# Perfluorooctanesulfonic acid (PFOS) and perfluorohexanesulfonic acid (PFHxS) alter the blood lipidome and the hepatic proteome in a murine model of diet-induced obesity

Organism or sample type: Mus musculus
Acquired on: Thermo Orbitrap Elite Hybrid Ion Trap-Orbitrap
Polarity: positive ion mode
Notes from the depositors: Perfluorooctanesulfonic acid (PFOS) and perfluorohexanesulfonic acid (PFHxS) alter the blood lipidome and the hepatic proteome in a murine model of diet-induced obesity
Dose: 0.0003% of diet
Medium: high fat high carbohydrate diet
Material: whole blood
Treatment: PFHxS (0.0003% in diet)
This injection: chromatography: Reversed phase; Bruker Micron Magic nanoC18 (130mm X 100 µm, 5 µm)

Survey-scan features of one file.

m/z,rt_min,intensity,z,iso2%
594.157,1.69,7.7e5,-,-
647.165,1.69,7.3e5,1,36
637.093,1.69,5.4e5,1,-
1060.274,1.69,5.3e5,1,-
1054.296,1.69,4.0e5,-,-
784.586,1.69,3.7e5,-,-
669.156,1.69,3.6e5,-,-
565.053,1.69,3.5e5,-,-
654.124,1.69,3.4e5,-,-
603.157,1.69,3.3e5,-,-
721.184,1.69,3.3e5,1,-
736.432,1.69,3.2e5,-,-
848.235,1.69,3.2e5,-,-
706.538,1.69,3.0e5,-,-
675.440,1.69,3.0e5,-,-
812.617,1.69,2.5e5,-,-
806.569,1.69,2.5e5,-,-
801.161,1.69,2.4e5,-,-
1072.306,1.75,1.9e7,1,90
832.240,1.75,1.8e7,1,53
908.238,1.75,1.5e7,1,66
633.150,1.75,1.3e7,1,26
707.168,1.75,5.7e6,1,34
1225.339,1.75,1.8e6,1,-
836.237,1.75,1.7e6,-,-
985.255,1.75,1.5e6,-,-
1086.321,1.75,1.1e6,1,81
1130.292,1.75,1.1e6,1,105
985.233,1.75,8.5e5,1,54
913.213,1.75,4.8e5,-,-
611.168,1.75,4.6e5,-,-
732.695,1.75,4.5e5,-,-
692.406,1.75,4.2e5,-,-
686.218,1.75,3.9e5,-,-
1236.359,1.75,3.9e5,1,-
732.553,1.75,3.8e5,-,-
580.105,1.75,3.8e5,-,-
1153.320,1.75,3.8e5,-,-
719.466,1.75,3.7e5,-,-
697.453,1.75,3.1e5,-,-
